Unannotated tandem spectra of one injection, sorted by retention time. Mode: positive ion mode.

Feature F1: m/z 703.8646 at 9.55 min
mass/charge	I(rel)
59.0511	38
87.0448	112
99.0823	78
108.0878	98
115.0768	100
117.0919	268
157.1261	88
175.1342	121
176.1403	46
184.0483	57
184.0762	657
185.0801	82
233.1791	99
337.1081	66
355.0768	67
365.0871	48
365.1404	1000
366.1472	167

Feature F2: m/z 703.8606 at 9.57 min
mass/charge	I(rel)
99.0827	101
108.0870	76
115.0771	126
117.0917	227
137.1088	59
157.1233	70
175.1344	227
184.0759	498
223.0630	71
233.1813	89
299.0613	75
337.1076	77
355.0731	197
356.0722	45
357.0677	51
359.0279	76
365.1405	1000
366.1406	204

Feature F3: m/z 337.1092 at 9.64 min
mass/charge	I(rel)
335.1831	70
337.1093	1000

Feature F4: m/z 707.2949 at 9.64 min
mass/charge	I(rel)
87.0457	142
99.0816	68
108.0876	134
115.0768	109
117.0928	149
137.1095	65
157.1242	88
166.1291	58
175.1335	143
184.0760	282
233.1773	77
337.1100	77
365.1407	1000
366.1447	253
367.1476	49
389.2558	37
447.3004	52
563.3852	37

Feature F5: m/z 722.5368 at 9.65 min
mass/charge	I(rel)
117.0922	784
175.1363	398
380.2500	654
380.7605	430
389.2521	506
409.2726	1000
409.7734	609
438.2939	771
438.7950	600
447.2997	568
467.3150	708
467.8191	434
496.3397	762
496.8379	684
505.3422	510
563.3821	471
621.4274	456
679.4719	536

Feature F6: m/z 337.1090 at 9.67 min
mass/charge	I(rel)
107.0848	22
335.1880	53
335.2298	24
337.1086	1000

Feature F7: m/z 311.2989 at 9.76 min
mass/charge	I(rel)
74.0607	130
81.0726	124
83.0877	231
93.0705	214
95.0862	394
97.0682	136
97.1033	180
105.0336	457
109.1032	127
121.1032	183
125.0941	118
135.1199	360
149.0610	1000
149.1344	150
185.0133	141
309.1273	121
309.1722	145

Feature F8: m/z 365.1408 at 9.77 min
mass/charge	I(rel)
163.0787	25
200.2010	25
243.1023	76
320.3358	22
365.1407	1000

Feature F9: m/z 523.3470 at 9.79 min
mass/charge	I(rel)
337.1146	49
521.3430	58
523.3461	1000

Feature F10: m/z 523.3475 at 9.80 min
mass/charge	I(rel)
235.1347	51
523.3482	1000

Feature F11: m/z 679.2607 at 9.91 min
mass/charge	I(rel)
337.1085	454
338.1120	89
365.1406	1000
366.1439	230
367.1492	31

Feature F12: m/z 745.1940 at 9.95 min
mass/charge	I(rel)
117.0927	77
157.1231	58
380.2478	54
389.2538	53
409.2713	81
438.2939	84
447.2960	89
467.3155	120
467.8196	42
496.3365	111
496.8495	48
505.3414	77
525.3621	73
554.3829	52
621.4330	59
679.4711	84
737.5168	76
745.1931	1000

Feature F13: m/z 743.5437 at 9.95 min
mass/charge	I(rel)
87.0457	401
117.0913	741
175.1380	516
380.2474	471
389.2557	613
409.2749	440
438.2920	625
447.2933	490
467.3185	1000
467.8179	482
496.3374	579
505.3448	482
554.3850	573
583.4012	563
583.8970	427
621.4323	416
679.4746	487
737.5106	586

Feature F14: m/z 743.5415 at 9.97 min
mass/charge	I(rel)
117.0927	574
157.1037	323
175.1374	415
186.1254	624
262.2556	830
389.2556	410
409.2701	413
438.2934	1000
438.7930	385
467.3140	677
496.3358	410
505.3426	640
525.3615	434
554.3745	382
563.3840	659
621.4247	585
679.4721	400
737.5126	522

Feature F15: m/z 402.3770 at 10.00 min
mass/charge	I(rel)
105.0364	53
105.0713	71
132.0827	85
133.0799	59
150.0931	956
151.0970	48
163.0782	67
399.3116	136
400.3189	198
402.3788	1000

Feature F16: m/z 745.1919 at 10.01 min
mass/charge	I(rel)
117.0909	70
175.1361	63
186.1254	73
262.2554	66
351.2274	59
380.2529	65
389.2548	90
409.2724	68
438.2970	102
447.2964	84
467.3178	100
467.8215	70
496.3355	93
583.4015	71
621.4288	76
679.4728	65
737.5160	61
745.1924	1000

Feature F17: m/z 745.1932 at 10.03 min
mass/charge	I(rel)
117.0922	79
175.1334	62
233.1777	62
262.2571	134
380.2522	55
389.2544	82
409.2724	84
438.2941	101
438.7953	68
447.2970	65
467.3194	77
496.3391	83
505.3432	67
525.3590	54
525.8580	61
679.4663	59
737.5121	75
745.1919	1000

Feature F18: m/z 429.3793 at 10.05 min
mass/charge	I(rel)
121.1028	58
135.0815	55
149.0959	120
159.1201	59
163.1121	192
165.0931	1000
166.0965	112
175.1134	55
177.0934	142
177.1302	64
179.1095	41
191.1104	241
201.1310	64
204.1163	41
205.1242	118
219.1436	86
233.1582	98
429.3797	211

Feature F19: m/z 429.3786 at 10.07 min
mass/charge	I(rel)
109.1033	70
135.0816	47
149.0993	150
163.1156	232
165.0921	1000
166.0937	84
167.0722	48
173.0990	62
175.1131	103
177.0932	237
187.1147	80
191.1076	172
192.1161	53
201.1261	49
205.1242	128
219.1397	108
233.1537	64
429.3802	131

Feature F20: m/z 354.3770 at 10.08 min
mass/charge	I(rel)
352.1964	55
352.2266	83
354.3775	1000

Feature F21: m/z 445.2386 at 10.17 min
mass/charge	I(rel)
259.0368	54
287.1010	38
315.0984	113
316.1022	39
333.1118	44
389.1756	109
443.3404	1000
445.2402	288

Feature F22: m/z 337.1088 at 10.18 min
mass/charge	I(rel)
335.1837	102
337.1083	1000

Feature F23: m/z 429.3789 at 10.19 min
mass/charge	I(rel)
81.0717	51
137.0623	93
137.0962	58
149.0943	106
151.0804	61
163.1137	196
165.0555	55
165.0921	1000
166.0942	58
167.0722	231
175.1086	76
177.0916	221
179.1090	73
191.1065	106
205.1250	168
219.1387	72
233.1535	62
429.3783	159

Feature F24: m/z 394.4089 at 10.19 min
mass/charge	I(rel)
72.0460	58
85.1022	78
142.1245	297
161.1320	48
337.1048	53
392.4038	39
394.4087	1000

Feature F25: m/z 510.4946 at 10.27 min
mass/charge	I(rel)
224.2393	29
236.2392	245
237.2444	29
252.2714	124
254.2485	38
264.2713	1000
265.2741	205
266.2754	21
282.2818	173
283.2859	25
492.4867	28

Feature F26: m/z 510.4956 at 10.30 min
mass/charge	I(rel)
208.2103	27
224.2411	27
236.2406	244
237.2411	62
252.2722	74
253.2722	21
254.2466	43
264.2705	1000
265.2743	261
266.2831	20
282.2827	162
283.2845	55
381.7906	29
474.4732	31
492.4785	42
507.3314	23

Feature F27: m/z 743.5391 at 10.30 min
mass/charge	I(rel)
117.0918	894
175.1345	1000
380.2517	530
389.2585	676
409.2734	726
438.2939	583
447.3006	810
467.3163	721
496.3358	751
496.8401	774
505.3383	621
525.3577	819
525.8600	485
563.3883	545
583.4032	603
621.4288	566
679.4667	968
737.5131	798

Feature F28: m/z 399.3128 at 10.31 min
mass/charge	I(rel)
133.9764	28
135.1176	20
163.0750	28
172.1701	88
173.1720	28
200.2017	81
201.2049	37
228.2341	68
229.2359	25
256.2667	23
257.2682	22
396.4248	1000
397.3555	48
397.4288	495
399.3129	585

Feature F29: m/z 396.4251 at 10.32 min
mass/charge	I(rel)
88.0782	14
105.0718	10
107.0868	8
147.1167	11
172.1703	92
173.1755	13
200.2016	54
228.2355	45
256.2634	31
284.2969	23
337.1071	11
396.4254	1000

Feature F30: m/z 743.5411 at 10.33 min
mass/charge	I(rel)
117.0921	758
175.1346	477
380.2502	443
389.2558	492
409.2713	556
438.2952	1000
438.7957	463
447.3008	664
467.3184	767
467.8178	567
496.3367	961
505.3412	582
525.3624	637
554.3854	427
563.3788	514
621.4296	518
679.4708	828
737.5109	622

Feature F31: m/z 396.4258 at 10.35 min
mass/charge	I(rel)
88.0775	12
89.0594	8
144.1411	63
159.1177	15
172.1713	42
200.2022	22
201.2009	9
256.2639	11
284.2989	33
337.1049	8
396.4250	1000

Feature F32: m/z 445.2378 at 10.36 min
mass/charge	I(rel)
179.0672	66
259.0399	67
315.1002	156
333.1098	90
389.1783	149
443.3426	1000
445.2395	419

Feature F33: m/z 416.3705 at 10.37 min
mass/charge	I(rel)
122.0730	45
123.0800	36
150.0694	191
151.0768	1000
152.0832	130
164.0824	30
177.0934	43
191.1094	201
192.1103	25
205.1264	31
416.3702	282

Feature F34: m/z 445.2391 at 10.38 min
mass/charge	I(rel)
179.0723	71
259.0374	51
315.1048	70
333.1098	52
389.1792	101
443.3393	1000
445.2408	219

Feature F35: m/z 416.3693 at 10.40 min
mass/charge	I(rel)
122.0742	23
123.0811	33
150.0685	235
151.0769	1000
152.0810	141
153.0785	25
164.0853	23
177.0915	58
191.1091	206
205.1250	24
416.3687	232

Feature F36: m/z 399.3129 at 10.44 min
mass/charge	I(rel)
163.0763	39
379.3211	36
396.4263	69
397.3046	52
397.3539	198
397.4254	51
399.3145	1000

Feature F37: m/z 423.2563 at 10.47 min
mass/charge	I(rel)
134.9852	82
135.1203	39
152.9966	439
162.9804	249
180.9910	1000
199.0010	179
237.0571	40
421.2116	56

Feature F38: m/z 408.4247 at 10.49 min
mass/charge	I(rel)
156.1395	182
157.1466	55
184.1723	74
324.3306	46
408.4251	1000

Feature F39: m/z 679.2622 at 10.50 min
mass/charge	I(rel)
337.0551	22
337.1062	455
338.1130	70
365.0816	47
365.1397	1000
366.1443	228

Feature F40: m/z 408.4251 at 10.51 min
mass/charge	I(rel)
128.1437	38
156.1394	208
157.1446	60
169.0180	36
408.4251	1000

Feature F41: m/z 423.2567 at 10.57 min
mass/charge	I(rel)
95.0876	40
134.9852	84
152.9956	375
162.9801	237
180.9907	1000
199.0016	136
237.0537	42
321.1456	52
421.2102	64

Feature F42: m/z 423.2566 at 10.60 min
mass/charge	I(rel)
117.9623	56
134.9875	73
152.9955	446
162.9797	254
180.9915	1000
181.9963	71
199.0029	255
242.2839	44
420.4234	70
421.2548	47
421.4265	61

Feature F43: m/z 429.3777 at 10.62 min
mass/charge	I(rel)
136.0899	24
137.0969	54
149.0975	114
163.1126	123
164.0844	99
165.0928	1000
166.0956	112
175.1128	53
177.0924	126
187.1133	28
191.1085	110
201.1283	36
205.1241	146
215.1468	25
219.1408	81
233.1557	38
303.2383	25
429.3786	109

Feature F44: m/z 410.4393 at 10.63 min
mass/charge	I(rel)
158.1554	129
172.1733	57
408.4256	72
410.4415	1000

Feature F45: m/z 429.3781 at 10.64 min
mass/charge	I(rel)
135.0818	32
137.0976	60
149.0974	112
163.1140	135
164.0849	110
165.0924	1000
166.0963	102
175.1127	37
177.0927	138
177.1284	26
191.1086	124
201.1288	39
205.1244	150
206.1270	23
219.1397	68
233.1559	32
261.1872	23
429.3774	107

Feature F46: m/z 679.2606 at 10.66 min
mass/charge	I(rel)
337.1085	416
338.1108	70
365.1401	1000
366.1422	190
367.1419	22

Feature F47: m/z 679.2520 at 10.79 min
mass/charge	I(rel)
337.1050	551
338.1060	144
365.1352	1000
366.0982	31
366.1407	316
367.1442	34

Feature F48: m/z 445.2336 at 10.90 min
mass/charge	I(rel)
179.0664	70
259.0348	89
315.0952	96
389.1690	106
390.1804	41
443.3351	1000
445.2368	149

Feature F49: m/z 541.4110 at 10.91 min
mass/charge	I(rel)
109.1025	49
189.0047	44
191.0217	86
239.2319	45
241.0192	43
252.2687	95
257.2106	157
258.2152	49
264.2676	1000
265.2721	239
282.2763	186
283.2825	83
285.2362	48
313.2746	189
349.1489	126
351.1396	48
405.2145	88
495.4364	51

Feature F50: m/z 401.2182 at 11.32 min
mass/charge	I(rel)
147.1169	237
191.1436	167
208.0376	87
248.0704	339
250.0656	93
262.0457	119
264.1011	270
266.0969	95
271.1074	154
278.0785	71
325.1508	90
344.6585	148
345.6650	78
352.6797	885
353.1796	334
353.6794	357
354.1782	91
399.3076	1000

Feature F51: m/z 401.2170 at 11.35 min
mass/charge	I(rel)
147.1156	100
191.1440	114
208.0471	49
248.0679	116
250.0679	47
264.1010	193
266.1003	101
271.1140	51
278.0836	54
291.0786	63
345.1632	44
352.6795	553
353.1788	132
353.6788	247
354.1758	107
399.2265	43
399.3092	1000

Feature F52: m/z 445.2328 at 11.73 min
mass/charge	I(rel)
179.0696	91
259.0313	55
287.1026	46
289.1196	50
315.0952	115
389.1731	124
443.3327	1000
445.2336	378

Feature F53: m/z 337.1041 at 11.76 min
mass/charge	I(rel)
95.0859	78
130.9967	87
172.0009	55
174.9885	56
201.0032	57
335.1784	174
335.2220	94
337.1042	1000

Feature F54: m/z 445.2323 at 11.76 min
mass/charge	I(rel)
177.0290	41
179.0658	133
259.0308	67
315.0992	145
333.1106	99
343.1595	42
389.1698	149
390.1728	46
443.3333	1000
445.2325	280

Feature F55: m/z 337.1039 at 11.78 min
mass/charge	I(rel)
109.1014	45
115.9638	62
140.9844	74
157.0167	56
189.0090	66
335.1782	153
337.1040	1000

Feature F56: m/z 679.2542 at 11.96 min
mass/charge	I(rel)
337.1041	365
338.1059	98
365.1348	1000
366.0827	25
366.1398	209

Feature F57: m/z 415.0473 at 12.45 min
mass/charge	I(rel)
105.0334	257
106.0365	41
149.0590	1000
150.0618	46
150.9824	118
168.9930	52
194.9762	35
195.0085	94
212.9826	105
213.9865	25
215.0246	30
230.9931	53
238.9985	129
257.0086	36
265.0128	48
283.0255	222
284.0326	42

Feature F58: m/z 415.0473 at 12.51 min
mass/charge	I(rel)
105.0329	520
149.0592	1000
150.0635	155
150.9836	132
194.9744	57
210.9893	48
212.9833	144
220.9902	92
238.9993	195
257.0114	45
265.0163	74
283.0256	338

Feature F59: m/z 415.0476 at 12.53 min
mass/charge	I(rel)
105.0340	367
149.0595	1000
150.0644	116
150.9868	94
168.9932	76
195.0093	49
197.0161	49
212.9827	101
230.9959	93
239.0014	161
257.0126	61
265.0187	67
283.0256	211

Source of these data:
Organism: Homo sapiens
Instrument: maXis
Preparation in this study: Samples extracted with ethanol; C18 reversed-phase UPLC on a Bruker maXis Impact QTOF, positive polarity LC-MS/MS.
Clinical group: healthy late preterm infant
Method: C18 RP-UPLC maXis Impact positive mode
Material: feces
